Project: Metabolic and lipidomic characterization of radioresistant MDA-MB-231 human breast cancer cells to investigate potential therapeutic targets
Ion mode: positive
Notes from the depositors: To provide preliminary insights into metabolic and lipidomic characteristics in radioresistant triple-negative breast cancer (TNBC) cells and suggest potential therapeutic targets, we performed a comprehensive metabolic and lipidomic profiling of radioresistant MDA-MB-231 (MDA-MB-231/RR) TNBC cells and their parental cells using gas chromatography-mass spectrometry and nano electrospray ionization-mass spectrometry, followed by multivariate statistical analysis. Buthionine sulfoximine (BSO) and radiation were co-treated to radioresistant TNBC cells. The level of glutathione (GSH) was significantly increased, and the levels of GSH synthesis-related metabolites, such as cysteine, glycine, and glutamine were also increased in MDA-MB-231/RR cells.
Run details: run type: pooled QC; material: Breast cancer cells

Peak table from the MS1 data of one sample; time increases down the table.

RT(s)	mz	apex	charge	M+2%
114	815.0	2.5e4	-	-
114	833.4	2.2e4	-	-
114	724.4	2.0e4	-	-
114	894.7	1.9e4	-	-
114	639.1	1.8e4	-	-
114	1073.2	1.7e4	-	-
114	1071.0	2.2e4	1	-
114	563.8	2.1e4	-	-
114	766.3	2.0e4	-	-
114	612.5	1.9e4	-	-
114	579.9	1.9e4	-	-
114	609.6	2.9e4	-	-
114	1037.1	2.2e4	-	-
114	1169.1	3.0e4	-	-
114	1014.6	2.7e4	-	-
114	704.5	2.3e4	-	-
114	1044.8	2.0e4	-	-
114	1032.8	1.7e4	-	-
114	687.6	2.3e4	-	-
114	985.9	2.2e4	-	-
114	811.7	2.0e4	-	-
114	835.8	2.0e4	1	-
114	776.5	1.8e4	-	-
114	818.1	3.1e4	-	-
114	591.8	1.9e4	-	-
114	806.7	1.9e4	-	-
114	984.5	1.7e4	-	-
114	782.5	3.1e4	-	-
114	816.7	2.9e4	-	-
114	592.4	2.3e4	-	-
114	810.7	2.5e4	-	-
114	613.2	1.9e4	-	-
114	1038.7	1.9e4	-	-
115	774.7	3.5e4	-	-
115	600.7	2.1e4	-	-
115	522.9	1.9e4	-	-
115	1055.4	1.9e4	-	-
115	1086.3	1.8e4	-	-
115	842.8	1.8e4	-	-
115	565.2	1.7e4	-	-
115	596.0	3.2e4	-	-
115	594.4	3.0e4	-	-
115	578.0	2.9e4	-	-
115	797.5	2.5e4	-	-
115	564.2	2.4e4	-	-
115	770.1	1.9e4	-	-
115	584.8	1.8e4	-	-
115	485.0	1.8e4	-	-
115	762.2	3.0e4	-	-
115	733.1	2.6e4	-	-
115	808.6	2.5e4	-	-
115	812.5	2.4e4	-	-
115	793.0	1.8e4	-	-
115	807.1	1.8e4	-	-
115	632.9	1.8e4	-	-
115	748.4	2.6e4	-	-
115	783.9	2.3e4	-	-
115	504.5	2.2e4	-	-
115	750.4	2.1e4	-	-
115	1033.5	2.1e4	-	-
115	776.7	1.7e4	1	-
115	718.7	1.7e4	-	-
115	531.7	1.7e4	-	-
115	746.8	2.6e4	-	-
115	1044.0	1.8e4	1	-
115	766.4	1.8e4	-	-
115	508.9	1.8e4	-	-
115	639.7	1.7e4	-	-
115	734.5	3.0e4	-	-
115	577.0	2.4e4	-	-
115	1064.7	1.9e4	-	-
115	606.7	1.7e4	-	-
115	808.1	1.7e4	-	-
115	785.3	3.5e4	-	-
115	895.1	2.5e4	-	-
115	775.2	2.4e4	-	-
115	593.8	2.3e4	-	-
115	684.0	2.1e4	-	-
115	640.1	1.9e4	-	-
115	685.2	2.1e4	-	-
116	576.8	2.6e4	-	-
116	1008.8	2.4e4	-	-
116	757.6	1.7e4	-	-
116	1157.0	1.7e4	-	-
116	628.9	2.5e4	-	-
116	794.5	2.2e4	-	-
116	843.2	1.9e4	-	-
116	616.9	1.8e4	-	-
116	813.5	1.7e4	-	-
116	1040.0	1.7e4	1	-
116	895.6	2.8e4	-	-
116	790.0	2.4e4	-	-
116	754.4	1.7e4	-	-
116	850.9	2.3e4	-	-
116	1057.8	1.9e4	-	-
116	820.3	3.6e4	-	-
116	759.5	2.4e4	-	-
116	1168.5	2.2e4	1	-
116	734.8	2.2e4	1	-
116	687.4	1.9e4	-	-
116	816.3	3.6e4	-	-
116	613.3	2.3e4	-	-
116	1070.8	2.1e4	-	-
116	647.4	1.7e4	-	-
116	744.5	2.6e4	-	-
116	815.1	2.6e4	-	-
116	625.0	2.5e4	-	-
117	577.9	2.7e4	-	-
117	508.7	2.7e4	-	-
117	484.6	1.8e4	-	-
117	1041.3	1.8e4	-	-
117	734.0	1.8e4	-	-
117	831.8	2.1e4	-	-
117	808.8	2.1e4	1	-
117	748.6	1.9e4	-	-
117	630.6	1.8e4	-	-
117	614.4	1.9e4	-	-
117	1072.6	1.7e4	1	-
117	847.4	1.7e4	-	-
117	640.5	1.7e4	-	-
117	784.2	2.8e4	-	-
117	730.7	2.2e4	-	-
117	508.3	1.9e4	-	-
117	628.6	1.8e4	-	-
117	808.4	3.0e4	1	-
117	813.9	2.1e4	-	-
117	792.5	1.9e4	-	-
117	986.0	1.8e4	-	-
117	834.2	2.2e4	-	-
117	671.4	2.0e4	-	-
117	702.3	2.0e4	-	-
117	1155.7	1.8e4	1	-
117	795.2	1.7e4	-	-
117	752.5	1.9e4	-	-
117	638.8	1.9e4	-	-
117	562.7	2.8e4	-	-
117	791.0	2.2e4	-	-
117	1034.9	2.1e4	-	-
117	504.5	1.9e4	-	-
117	798.3	1.7e4	-	-
118	768.4	2.4e4	-	-
118	778.1	2.0e4	-	-
118	584.9	1.9e4	-	-
118	734.7	3.6e4	-	-
118	1037.4	2.3e4	-	-
118	1168.3	2.0e4	-	-
118	578.1	2.5e4	-	-
118	1015.1	2.1e4	-	-
118	777.3	1.9e4	-	-
118	1055.3	1.8e4	-	-
118	896.5	2.3e4	-	-
118	763.5	2.0e4	-	-
118	782.7	2.9e4	-	-
118	747.7	2.0e4	-	-
118	719.6	1.9e4	-	-
118	639.0	1.8e4	-	-
118	703.7	1.7e4	-	-
118	563.7	1.9e4	-	-
119	782.9	2.0e4	-	-
119	832.3	2.3e4	-	-
